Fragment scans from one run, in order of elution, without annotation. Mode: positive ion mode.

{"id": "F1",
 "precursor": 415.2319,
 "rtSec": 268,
 "peak_list": [[91.055, 48], [136.047, 41], [191.069, 38], [192.030, 48], [209.041, 35], [213.118, 40], [235.072, 33], [239.050, 50], [259.124, 32], [269.131, 37], [281.134, 39], [295.229, 38], [333.654, 34], [372.334, 32], [377.131, 41], [399.237, 36], [413.264, 41], [415.229, 100]]}

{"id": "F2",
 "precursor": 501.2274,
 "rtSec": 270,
 "peak_list": [[207.137, 8], [226.840, 7], [243.179, 9], [261.114, 11], [339.918, 13], [340.219, 8], [367.053, 9], [367.129, 8], [425.844, 7], [447.183, 11], [449.294, 9], [453.353, 10], [460.150, 7], [480.343, 9], [484.292, 11], [499.007, 10], [499.262, 8], [501.230, 100]]}

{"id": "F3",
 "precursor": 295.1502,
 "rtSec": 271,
 "peak_list": [[130.112, 17], [139.072, 20], [156.116, 16], [158.964, 15], [162.023, 19], [168.912, 19], [212.175, 18], [219.204, 20], [235.136, 15], [238.097, 20], [238.967, 22], [239.131, 15], [257.240, 20], [276.882, 24], [280.193, 14], [292.165, 14], [293.172, 15], [295.149, 100]]}

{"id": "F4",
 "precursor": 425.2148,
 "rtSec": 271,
 "peak_list": [[125.028, 41], [187.117, 25], [219.139, 26], [240.131, 29], [267.163, 34], [277.230, 27], [279.105, 29], [305.170, 26], [308.129, 33], [337.084, 27], [398.207, 34], [405.268, 29], [407.250, 33], [409.220, 32], [422.291, 39], [423.234, 56], [423.264, 32], [425.210, 100]]}

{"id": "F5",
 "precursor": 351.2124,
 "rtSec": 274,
 "peak_list": [[102.016, 24], [136.968, 23], [163.063, 23], [177.800, 31], [211.101, 26], [222.099, 31], [226.088, 27], [234.889, 24], [241.064, 23], [251.142, 27], [264.120, 35], [286.155, 28], [327.146, 27], [336.201, 31], [336.891, 22], [349.199, 27], [349.664, 28], [351.212, 100]]}

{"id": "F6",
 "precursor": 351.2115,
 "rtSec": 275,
 "peak_list": [[144.112, 13], [149.107, 36], [159.047, 30], [221.112, 42], [239.925, 31], [250.187, 48], [251.135, 25], [267.163, 35], [285.179, 27], [289.173, 28], [312.163, 21], [315.219, 34], [315.318, 14], [321.333, 32], [349.162, 19], [349.199, 47], [349.275, 53], [351.214, 100]]}

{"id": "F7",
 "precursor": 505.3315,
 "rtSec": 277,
 "peak_list": [[95.050, 17], [118.972, 12], [178.214, 14], [206.088, 15], [215.130, 15], [251.183, 15], [265.010, 13], [265.146, 14], [281.134, 14], [281.274, 21], [350.915, 13], [351.168, 14], [377.220, 14], [487.308, 14], [501.571, 15], [503.251, 13], [503.298, 14], [505.333, 100]]}

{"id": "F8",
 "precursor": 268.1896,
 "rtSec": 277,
 "peak_list": [[108.044, 54], [117.056, 53], [121.102, 62], [125.130, 43], [167.139, 43], [181.119, 37], [207.140, 30], [208.049, 32], [209.087, 43], [225.080, 45], [229.205, 45], [250.174, 53], [266.061, 29], [266.149, 54], [268.187, 100]]}

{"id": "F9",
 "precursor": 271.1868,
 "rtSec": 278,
 "peak_list": [[98.005, 16], [107.932, 26], [154.970, 25], [157.980, 16], [163.101, 18], [191.104, 17], [192.936, 15], [209.124, 20], [209.185, 18], [210.133, 19], [211.069, 21], [225.116, 16], [227.115, 20], [229.215, 36], [229.944, 20], [254.248, 19], [262.121, 27], [271.188, 100]]}

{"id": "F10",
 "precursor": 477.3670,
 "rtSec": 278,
 "peak_list": [[159.110, 20], [175.087, 26], [179.068, 21], [197.138, 22], [225.101, 15], [227.130, 17], [250.111, 21], [250.174, 100], [251.177, 29], [265.117, 17], [365.054, 17], [369.115, 21], [411.187, 27], [413.738, 20], [421.224, 16], [455.241, 22], [475.223, 17], [475.276, 17]]}

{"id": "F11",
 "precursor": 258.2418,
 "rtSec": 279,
 "peak_list": [[89.104, 14], [111.079, 10], [111.973, 12], [117.052, 8], [131.083, 8], [132.984, 8], [137.131, 11], [149.131, 9], [156.099, 10], [182.133, 9], [183.028, 8], [186.094, 10], [197.029, 9], [214.973, 11], [215.116, 9], [230.116, 15], [236.166, 13], [258.243, 100]]}

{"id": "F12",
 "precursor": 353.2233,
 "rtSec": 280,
 "peak_list": [[152.116, 30], [220.931, 29], [232.993, 38], [239.167, 40], [283.210, 26], [284.132, 25], [285.146, 50], [288.926, 37], [290.989, 13], [301.316, 23], [305.163, 14], [306.241, 34], [315.187, 30], [332.223, 37], [335.212, 19], [351.082, 24], [351.214, 100], [353.227, 53]]}

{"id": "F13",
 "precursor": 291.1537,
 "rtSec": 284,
 "peak_list": [[112.869, 31], [165.092, 38], [169.119, 39], [281.694, 63], [289.140, 100], [291.155, 18]]}

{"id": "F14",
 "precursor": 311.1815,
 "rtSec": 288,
 "peak_list": [[97.954, 13], [99.967, 11], [123.079, 13], [143.107, 12], [209.078, 12], [210.999, 11], [211.167, 17], [242.106, 11], [247.123, 12], [247.249, 13], [258.147, 14], [275.192, 11], [279.873, 11], [293.218, 11], [295.218, 13], [309.123, 40], [309.216, 24], [311.182, 100]]}

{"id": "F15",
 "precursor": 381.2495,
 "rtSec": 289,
 "peak_list": [[123.123, 31], [125.092, 33], [217.149, 31], [247.064, 32], [270.926, 28], [285.092, 18], [290.185, 37], [309.090, 37], [325.183, 9], [335.223, 29], [337.921, 23], [339.423, 13], [359.168, 24], [361.208, 23], [379.189, 34], [379.216, 19], [379.255, 25], [381.250, 100]]}

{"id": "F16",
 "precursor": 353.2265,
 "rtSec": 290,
 "peak_list": [[160.055, 12], [160.975, 9], [167.106, 14], [180.987, 15], [181.084, 17], [215.121, 17], [238.195, 16], [263.063, 22], [278.032, 23], [301.180, 29], [309.681, 15], [314.304, 16], [331.302, 13], [333.243, 12], [335.241, 21], [351.165, 17], [351.214, 15], [353.229, 100]]}

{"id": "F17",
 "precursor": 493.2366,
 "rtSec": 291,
 "peak_list": [[164.122, 38], [177.097, 40], [211.141, 56], [223.132, 36], [246.083, 45], [250.161, 37], [257.029, 42], [314.202, 44], [357.180, 42], [371.666, 42], [394.692, 42], [413.126, 45], [423.215, 38], [426.950, 45], [455.278, 55], [472.294, 37], [491.296, 47], [493.237, 100]]}

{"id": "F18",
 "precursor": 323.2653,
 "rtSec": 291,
 "peak_list": [[85.050, 12], [128.957, 11], [135.060, 13], [189.164, 7], [194.168, 8], [212.981, 9], [213.080, 12], [228.082, 11], [242.038, 9], [256.146, 8], [262.211, 34], [263.215, 9], [264.233, 17], [279.048, 8], [308.233, 9], [319.900, 9], [321.169, 10], [323.266, 100]]}

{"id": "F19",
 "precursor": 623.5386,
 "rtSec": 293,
 "peak_list": [[192.140, 29], [197.104, 28], [234.024, 27], [249.966, 27], [262.218, 47], [308.245, 50], [313.025, 27], [323.267, 100], [323.309, 38], [324.285, 38], [325.273, 28], [352.236, 29], [448.459, 28], [531.324, 30], [547.013, 30], [587.391, 29], [587.855, 34], [598.266, 35]]}

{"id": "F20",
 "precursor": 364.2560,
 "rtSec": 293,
 "peak_list": [[89.031, 75], [149.058, 77], [157.085, 100], [158.964, 60], [162.134, 77], [189.027, 63], [191.140, 70], [299.157, 74], [318.258, 60], [321.201, 88], [335.040, 67], [339.969, 82], [345.219, 88], [346.247, 61], [346.273, 91], [347.300, 86], [349.194, 61], [364.256, 74]]}

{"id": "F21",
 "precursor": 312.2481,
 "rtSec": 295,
 "peak_list": [[117.052, 37], [153.100, 32], [191.143, 38], [203.169, 32], [218.186, 25], [231.216, 25], [237.008, 29], [247.247, 34], [251.151, 21], [261.111, 45], [272.009, 24], [273.122, 18], [274.047, 28], [283.116, 27], [293.166, 21], [295.225, 27], [310.273, 100], [312.252, 35]]}

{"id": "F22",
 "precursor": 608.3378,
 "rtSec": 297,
 "peak_list": [[171.136, 20], [173.076, 19], [188.194, 19], [229.135, 25], [239.136, 21], [266.165, 23], [287.152, 19], [294.241, 100], [295.239, 27], [415.200, 21], [417.255, 24], [419.307, 21], [458.265, 22], [577.172, 21], [597.350, 19], [597.828, 22], [597.862, 25], [608.338, 45]]}

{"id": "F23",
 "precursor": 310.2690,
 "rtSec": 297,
 "peak_list": [[97.067, 69], [103.055, 75], [127.077, 66], [137.058, 100], [157.060, 70], [192.060, 67], [227.049, 75], [228.916, 66], [229.096, 75], [238.201, 75], [252.221, 85], [267.107, 66], [277.031, 70], [277.226, 67], [290.979, 70], [300.346, 72], [308.275, 79], [308.670, 64]]}

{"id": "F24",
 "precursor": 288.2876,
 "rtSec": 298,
 "peak_list": [[116.968, 1], [130.085, 4], [192.110, 6], [196.979, 3], [204.053, 9], [221.903, 6], [268.253, 8], [285.287, 6], [288.290, 100]]}

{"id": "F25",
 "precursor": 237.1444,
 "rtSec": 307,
 "peak_list": [[91.889, 22], [123.084, 15], [171.008, 14], [192.049, 12], [197.026, 20], [208.138, 16], [211.155, 19], [235.130, 31], [237.145, 100]]}

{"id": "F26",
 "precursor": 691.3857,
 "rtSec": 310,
 "peak_list": [[226.950, 15], [245.153, 14], [263.199, 13], [299.009, 13], [301.838, 13], [340.245, 12], [361.326, 13], [364.750, 14], [405.228, 13], [452.269, 15], [480.705, 14], [520.730, 13], [562.341, 16], [636.417, 13], [657.118, 15], [688.446, 12], [689.442, 13], [691.387, 100]]}

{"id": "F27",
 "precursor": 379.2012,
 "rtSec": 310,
 "peak_list": [[107.084, 12], [110.073, 14], [114.855, 13], [123.115, 10], [136.063, 12], [209.234, 9], [223.043, 6], [252.139, 17], [303.195, 9], [310.270, 8], [317.204, 10], [354.297, 12], [360.260, 7], [361.269, 9], [377.057, 8], [377.211, 11], [377.226, 7], [379.198, 100]]}

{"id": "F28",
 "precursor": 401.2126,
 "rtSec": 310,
 "peak_list": [[114.838, 10], [119.996, 6], [127.108, 5], [193.121, 6], [227.971, 7], [256.229, 6], [269.124, 6], [317.169, 6], [319.242, 6], [332.956, 7], [338.170, 6], [339.240, 8], [345.211, 9], [359.191, 6], [382.304, 5], [383.297, 5], [398.195, 6], [401.211, 100]]}

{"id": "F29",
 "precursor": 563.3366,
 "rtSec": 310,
 "peak_list": [[156.951, 16], [210.078, 14], [277.143, 14], [282.945, 14], [283.167, 16], [289.159, 14], [299.195, 15], [321.297, 17], [341.097, 15], [373.226, 15], [390.988, 13], [442.264, 14], [480.866, 13], [497.150, 14], [499.087, 13], [513.858, 17], [561.315, 19], [563.340, 100]]}

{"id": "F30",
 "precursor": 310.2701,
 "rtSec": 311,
 "peak_list": [[121.102, 46], [130.058, 42], [135.113, 34], [136.010, 29], [185.007, 24], [191.019, 26], [199.993, 31], [215.200, 30], [218.162, 20], [223.135, 28], [249.111, 36], [251.164, 34], [259.707, 36], [290.138, 44], [294.277, 32], [301.305, 37], [308.125, 100], [310.272, 64]]}

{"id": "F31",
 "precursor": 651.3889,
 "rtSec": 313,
 "peak_list": [[163.106, 14], [185.099, 12], [226.800, 12], [277.186, 14], [307.168, 14], [324.147, 13], [352.277, 18], [447.907, 12], [509.554, 20], [563.356, 14], [581.569, 15], [581.886, 12], [582.880, 13], [588.419, 14], [622.476, 14], [631.351, 14], [648.697, 16], [651.389, 100]]}

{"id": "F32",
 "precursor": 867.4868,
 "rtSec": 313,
 "peak_list": [[132.986, 11], [164.043, 8], [294.237, 8], [299.174, 8], [302.062, 9], [318.677, 14], [347.029, 8], [355.178, 8], [429.219, 8], [476.234, 8], [532.260, 9], [546.283, 10], [836.408, 9], [857.497, 12], [863.949, 13], [865.863, 8], [865.933, 10], [867.486, 100]]}

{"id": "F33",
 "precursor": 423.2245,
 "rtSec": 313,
 "peak_list": [[166.086, 25], [201.120, 19], [275.202, 24], [288.919, 24], [294.941, 22], [307.099, 22], [314.124, 29], [326.290, 20], [335.766, 20], [356.909, 23], [385.228, 20], [404.747, 23], [411.239, 20], [421.207, 21], [421.220, 20], [421.240, 24], [421.258, 19], [423.226, 100]]}

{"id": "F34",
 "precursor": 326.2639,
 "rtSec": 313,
 "peak_list": [[109.066, 32], [139.046, 24], [149.146, 30], [167.106, 28], [194.193, 19], [208.908, 26], [239.869, 20], [260.124, 20], [265.127, 21], [285.267, 28], [291.190, 26], [291.234, 23], [294.278, 20], [303.305, 23], [324.221, 30], [326.267, 100]]}

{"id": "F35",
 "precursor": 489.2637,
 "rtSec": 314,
 "peak_list": [[155.066, 5], [160.978, 5], [226.950, 5], [296.159, 8], [321.183, 5], [356.297, 6], [372.227, 8], [376.876, 5], [415.217, 5], [415.249, 5], [429.137, 5], [429.260, 6], [430.321, 5], [433.290, 6], [478.282, 5], [486.368, 5], [487.310, 9], [489.268, 100]]}

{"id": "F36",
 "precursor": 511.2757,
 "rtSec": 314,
 "peak_list": [[209.205, 10], [223.069, 10], [303.219, 10], [306.168, 9], [337.694, 10], [377.108, 11], [446.173, 9], [449.176, 11], [454.324, 9], [455.245, 9], [475.227, 9], [475.765, 9], [500.270, 10], [500.302, 12], [508.302, 10], [509.285, 12], [509.316, 9], [511.280, 100]]}

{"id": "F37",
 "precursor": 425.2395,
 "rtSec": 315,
 "peak_list": [[107.084, 23], [128.059, 24], [161.140, 26], [171.141, 22], [189.770, 18], [221.097, 24], [255.119, 17], [309.878, 20], [320.268, 23], [369.215, 22], [387.192, 19], [394.258, 20], [408.319, 19], [409.261, 22], [410.296, 20], [423.229, 28], [423.730, 35], [425.242, 100]]}

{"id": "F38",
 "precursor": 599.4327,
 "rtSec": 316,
 "peak_list": [[195.098, 31], [227.118, 44], [233.169, 34], [233.185, 36], [254.125, 33], [279.238, 32], [291.210, 36], [311.218, 32], [397.235, 33], [486.285, 52], [531.925, 32], [551.636, 39], [579.594, 44], [583.308, 51], [589.328, 34], [596.318, 60], [597.342, 55], [599.435, 100]]}

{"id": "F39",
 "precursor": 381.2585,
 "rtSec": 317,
 "peak_list": [[209.966, 17], [227.974, 17], [249.111, 9], [271.097, 23], [281.975, 24], [282.166, 27], [293.003, 27], [297.047, 24], [297.100, 40], [321.041, 10], [333.214, 26], [338.921, 14], [341.340, 44], [348.232, 27], [356.913, 27], [379.196, 32], [379.261, 34], [381.256, 100]]}

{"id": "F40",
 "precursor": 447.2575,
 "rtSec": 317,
 "peak_list": [[195.140, 26], [201.087, 32], [225.167, 38], [267.130, 28], [271.166, 38], [295.156, 30], [297.116, 33], [298.293, 27], [311.193, 45], [364.301, 27], [379.190, 32], [387.196, 28], [411.292, 28], [431.254, 35], [444.220, 27], [445.234, 100], [445.741, 59], [447.260, 78]]}

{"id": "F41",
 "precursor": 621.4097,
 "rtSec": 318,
 "peak_list": [[147.969, 20], [167.075, 16], [239.019, 19], [282.851, 17], [291.213, 22], [308.132, 17], [320.256, 17], [330.307, 18], [344.986, 17], [417.251, 18], [478.255, 22], [489.119, 17], [572.314, 16], [583.986, 20], [586.827, 18], [599.790, 22], [619.298, 45], [621.407, 100]]}

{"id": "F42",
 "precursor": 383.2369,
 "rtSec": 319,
 "peak_list": [[102.987, 18], [130.167, 15], [171.102, 14], [176.076, 11], [227.127, 13], [284.222, 7], [299.146, 13], [301.208, 16], [345.208, 12], [345.241, 11], [354.218, 14], [357.654, 8], [363.933, 8], [365.160, 15], [368.316, 10], [381.173, 14], [381.260, 74], [383.238, 100]]}

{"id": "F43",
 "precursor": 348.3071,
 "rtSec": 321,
 "peak_list": [[94.060, 23], [112.118, 19], [172.189, 15], [198.092, 12], [201.146, 15], [249.147, 19], [253.202, 14], [287.098, 15], [289.217, 23], [295.286, 17], [303.347, 14], [312.289, 15], [330.299, 30], [331.300, 14], [345.237, 15], [346.237, 12], [346.294, 29], [348.312, 100]]}

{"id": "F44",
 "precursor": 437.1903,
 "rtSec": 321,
 "peak_list": [[121.034, 14], [139.077, 14], [211.176, 16], [263.131, 13], [263.839, 12], [278.288, 14], [288.916, 12], [303.118, 13], [315.177, 21], [337.234, 15], [344.184, 13], [351.094, 16], [394.234, 12], [434.256, 12], [435.169, 12], [435.210, 28], [435.279, 13], [437.190, 100]]}

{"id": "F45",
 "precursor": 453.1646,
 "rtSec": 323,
 "peak_list": [[133.106, 23], [134.058, 18], [145.112, 17], [203.073, 14], [228.193, 13], [234.295, 20], [242.933, 19], [251.160, 13], [265.185, 13], [273.195, 17], [319.125, 15], [373.106, 13], [387.270, 18], [395.203, 16], [413.333, 14], [427.291, 14], [450.890, 26], [453.165, 100]]}

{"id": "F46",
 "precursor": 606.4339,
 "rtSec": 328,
 "peak_list": [[195.092, 19], [205.873, 29], [236.188, 21], [261.130, 24], [311.130, 27], [338.273, 19], [339.218, 17], [340.279, 100], [341.286, 50], [342.287, 26], [365.153, 17], [479.733, 23], [496.676, 28], [509.878, 21], [603.653, 21], [604.269, 26], [604.406, 18], [604.647, 22]]}

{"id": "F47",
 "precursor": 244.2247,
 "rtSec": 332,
 "peak_list": [[105.067, 29], [137.136, 22], [227.205, 32], [242.252, 31], [242.280, 27], [244.224, 100]]}

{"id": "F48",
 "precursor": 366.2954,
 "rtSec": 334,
 "peak_list": [[136.922, 64], [154.930, 52], [188.194, 67], [244.163, 64], [284.833, 14], [305.111, 100], [306.109, 55], [311.127, 58], [323.027, 53], [323.121, 55], [341.140, 82], [342.127, 45], [349.875, 53], [359.135, 49], [359.161, 49], [364.104, 53]]}

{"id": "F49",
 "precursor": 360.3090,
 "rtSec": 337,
 "peak_list": [[95.083, 5], [114.088, 5], [117.858, 5], [132.100, 18], [133.103, 5], [157.897, 6], [191.178, 7], [203.978, 6], [255.228, 13], [255.917, 6], [256.230, 6], [257.224, 6], [294.211, 5], [299.198, 5], [321.158, 6], [332.793, 7], [343.114, 6], [360.311, 100]]}

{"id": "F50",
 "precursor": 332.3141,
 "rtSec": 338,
 "peak_list": [[94.077, 8], [123.112, 6], [124.965, 7], [149.053, 12], [190.044, 5], [190.148, 5], [213.176, 5], [252.262, 5], [280.270, 5], [295.262, 6], [295.923, 6], [296.298, 17], [312.145, 7], [314.303, 12], [315.304, 9], [330.249, 12], [330.308, 5], [332.315, 100]]}

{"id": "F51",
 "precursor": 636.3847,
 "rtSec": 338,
 "peak_list": [[117.999, 6], [157.098, 5], [158.899, 6], [195.125, 5], [220.896, 6], [241.153, 5], [260.272, 6], [287.176, 6], [292.689, 8], [322.272, 100], [323.275, 33], [337.101, 48], [338.107, 13], [339.096, 5], [382.265, 5], [604.317, 7], [619.599, 7], [634.716, 7]]}

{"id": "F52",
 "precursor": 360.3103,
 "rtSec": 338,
 "peak_list": [[85.972, 32], [132.103, 38], [132.855, 38], [136.921, 36], [194.825, 44], [249.145, 31], [249.189, 45], [250.196, 61], [252.888, 35], [305.117, 36], [321.150, 31], [331.664, 36], [339.155, 36], [341.132, 71], [358.203, 38], [358.279, 41], [358.365, 34], [360.309, 100]]}

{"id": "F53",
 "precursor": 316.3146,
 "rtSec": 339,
 "peak_list": [[105.033, 45], [133.101, 58], [149.057, 100], [155.138, 50], [159.957, 49], [169.124, 42], [169.971, 58], [171.133, 45], [188.942, 59], [229.144, 44], [231.134, 54], [235.209, 41], [255.207, 40], [264.230, 99], [274.021, 56], [296.282, 41], [299.167, 34], [314.293, 54]]}

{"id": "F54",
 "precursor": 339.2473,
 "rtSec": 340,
 "peak_list": [[93.953, 17], [136.914, 16], [163.989, 19], [277.210, 21], [277.239, 18], [283.806, 21], [293.251, 15], [305.110, 19], [305.194, 18], [313.208, 19], [317.133, 19], [317.183, 19], [318.169, 20], [319.199, 19], [337.102, 100], [337.157, 15], [337.233, 21], [339.248, 64]]}

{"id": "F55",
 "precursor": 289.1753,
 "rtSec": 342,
 "peak_list": [[77.084, 9], [154.143, 8], [221.136, 19], [268.974, 12], [269.203, 21], [270.269, 19], [273.211, 15], [287.311, 13], [289.177, 100]]}

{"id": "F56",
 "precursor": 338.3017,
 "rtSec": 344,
 "peak_list": [[131.964, 22], [211.141, 25], [234.094, 19], [240.032, 22], [247.161, 19], [251.170, 17], [273.139, 21], [280.217, 21], [291.197, 17], [299.167, 18], [301.167, 19], [305.249, 30], [307.196, 19], [317.171, 24], [318.887, 25], [319.221, 22], [336.215, 24], [338.297, 100]]}

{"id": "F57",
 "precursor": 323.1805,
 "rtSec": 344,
 "peak_list": [[142.938, 62], [255.888, 100], [265.178, 56], [277.180, 62], [277.223, 76], [285.287, 42], [304.179, 44], [305.169, 55], [321.115, 84], [321.246, 64]]}

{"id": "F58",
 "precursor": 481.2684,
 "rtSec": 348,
 "peak_list": [[171.026, 7], [177.107, 7], [199.165, 6], [273.149, 6], [311.267, 7], [329.194, 6], [404.728, 8], [426.198, 8], [430.816, 10], [434.223, 7], [443.194, 8], [461.928, 7], [468.776, 7], [471.287, 7], [472.338, 8], [478.583, 8], [479.240, 8], [481.267, 100]]}

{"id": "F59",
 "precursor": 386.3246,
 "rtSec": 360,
 "peak_list": [[175.812, 8], [181.006, 8], [182.205, 7], [227.166, 6], [241.144, 10], [254.855, 8], [271.238, 5], [301.108, 7], [316.184, 10], [318.254, 5], [327.248, 6], [327.256, 6], [329.197, 7], [347.170, 7], [349.287, 8], [355.392, 6], [360.259, 6], [386.323, 100]]}

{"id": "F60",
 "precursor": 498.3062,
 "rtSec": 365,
 "peak_list": [[173.086, 11], [226.960, 7], [243.076, 8], [276.146, 9], [336.700, 8], [346.355, 8], [354.166, 7], [380.315, 7], [396.244, 7], [421.216, 8], [469.254, 8], [481.255, 9], [487.791, 7], [487.821, 13], [495.291, 8], [495.815, 7], [496.327, 10], [498.307, 100]]}

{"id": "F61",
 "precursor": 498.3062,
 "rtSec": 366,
 "peak_list": [[210.118, 29], [221.106, 23], [246.164, 25], [252.133, 21], [258.176, 19], [265.217, 23], [291.180, 18], [295.225, 28], [295.320, 26], [297.238, 18], [319.199, 27], [388.289, 23], [399.181, 20], [479.235, 20], [487.822, 27], [493.823, 18], [496.375, 26], [498.307, 100]]}

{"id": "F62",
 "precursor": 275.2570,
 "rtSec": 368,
 "peak_list": [[107.070, 100], [130.085, 36], [161.094, 39], [163.147, 69], [179.097, 86], [181.121, 75], [195.131, 47], [202.030, 78], [215.145, 76], [217.196, 64], [221.115, 97], [222.122, 46], [225.119, 69], [235.164, 76], [239.071, 88], [259.197, 71]]}

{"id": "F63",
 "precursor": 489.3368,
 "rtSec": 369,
 "peak_list": [[164.867, 18], [191.140, 14], [236.175, 22], [243.157, 16], [259.008, 18], [283.826, 18], [305.131, 15], [324.774, 16], [355.189, 15], [365.138, 16], [409.139, 17], [409.353, 14], [419.262, 15], [443.189, 14], [446.123, 19], [486.371, 18], [487.370, 26], [489.336, 100]]}

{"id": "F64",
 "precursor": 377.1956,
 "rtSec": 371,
 "peak_list": [[75.993, 8], [99.050, 11], [121.109, 9], [241.150, 9], [254.769, 14], [266.242, 7], [295.180, 9], [297.127, 15], [297.167, 10], [297.238, 100], [298.237, 24], [299.126, 12], [330.299, 8], [332.281, 11], [339.162, 7], [361.231, 9], [375.253, 8], [377.197, 8]]}

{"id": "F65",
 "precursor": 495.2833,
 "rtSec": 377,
 "peak_list": [[132.966, 8], [136.926, 8], [150.056, 10], [154.928, 8], [215.087, 9], [227.196, 8], [228.190, 8], [240.995, 10], [243.126, 10], [284.145, 8], [287.152, 8], [336.222, 8], [365.125, 8], [394.159, 8], [478.260, 10], [491.976, 8], [493.318, 30], [495.282, 100]]}

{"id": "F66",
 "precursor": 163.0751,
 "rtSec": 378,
 "peak_list": [[105.036, 100], [108.046, 21], [111.067, 43], [119.087, 22], [161.107, 40], [163.077, 33]]}

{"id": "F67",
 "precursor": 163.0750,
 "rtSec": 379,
 "peak_list": [[105.037, 44], [106.036, 43], [110.058, 55], [118.967, 35], [119.056, 52], [124.963, 29], [161.102, 12], [163.072, 100]]}

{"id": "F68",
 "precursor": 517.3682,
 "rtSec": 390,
 "peak_list": [[301.122, 7], [305.117, 6], [315.198, 8], [328.263, 7], [347.163, 6], [427.929, 6], [433.443, 6], [443.776, 8], [454.234, 10], [466.026, 8], [488.301, 8], [499.038, 10], [499.294, 9], [514.273, 7], [514.959, 17], [515.329, 11], [515.651, 9], [517.371, 100]]}

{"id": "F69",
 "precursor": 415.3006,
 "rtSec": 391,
 "peak_list": [[117.086, 5], [136.924, 5], [195.905, 6], [297.280, 5], [302.152, 5], [307.873, 5], [355.284, 8], [363.166, 5], [371.144, 5], [373.158, 5], [398.358, 5], [409.804, 6], [412.395, 5], [413.134, 5], [413.273, 5], [413.322, 7], [413.361, 5], [415.304, 100]]}

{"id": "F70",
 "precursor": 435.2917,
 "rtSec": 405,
 "peak_list": [[117.097, 52], [144.077, 57], [166.090, 49], [177.114, 85], [188.105, 55], [210.113, 47], [232.129, 55], [254.144, 100], [283.207, 52], [313.292, 54], [321.232, 68], [333.194, 82], [351.205, 88], [355.285, 67], [377.203, 65], [402.257, 74], [402.760, 96], [411.240, 50]]}

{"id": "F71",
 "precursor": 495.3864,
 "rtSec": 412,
 "peak_list": [[89.055, 43], [133.083, 84], [161.142, 39], [169.194, 43], [177.111, 65], [213.222, 44], [239.149, 43], [247.089, 42], [283.176, 43], [288.172, 52], [301.276, 54], [327.203, 100], [328.205, 41], [385.189, 40], [429.317, 59], [451.365, 51], [465.360, 43], [495.388, 89]]}

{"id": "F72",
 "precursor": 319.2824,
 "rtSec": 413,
 "peak_list": [[99.121, 24], [133.086, 19], [150.960, 23], [151.098, 100], [152.104, 31], [169.033, 17], [192.883, 27], [202.141, 16], [204.875, 13], [225.226, 21], [231.201, 17], [250.180, 26], [271.208, 21], [299.262, 16], [300.221, 21], [317.210, 49], [317.701, 15], [319.284, 36]]}

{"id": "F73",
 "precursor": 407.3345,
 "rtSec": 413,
 "peak_list": [[133.084, 73], [151.096, 31], [169.197, 37], [239.151, 68], [240.146, 36], [257.248, 60], [259.169, 38], [297.229, 29], [301.272, 50], [309.204, 37], [337.106, 31], [339.148, 44], [341.271, 100], [363.313, 35], [368.232, 29], [387.294, 31], [405.176, 31], [405.264, 38]]}

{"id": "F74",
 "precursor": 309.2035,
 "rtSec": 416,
 "peak_list": [[109.102, 10], [135.081, 9], [186.016, 8], [197.133, 10], [200.867, 11], [221.156, 13], [227.160, 15], [253.167, 9], [264.984, 11], [267.195, 9], [268.204, 10], [285.166, 5], [302.211, 7], [307.226, 21], [307.261, 13], [307.298, 7], [309.203, 100]]}

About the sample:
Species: Homo sapiens
Mass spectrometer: maXis
Preparation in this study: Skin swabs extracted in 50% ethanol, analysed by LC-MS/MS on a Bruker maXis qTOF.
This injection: time: day 1; material: facial skin swab
Title: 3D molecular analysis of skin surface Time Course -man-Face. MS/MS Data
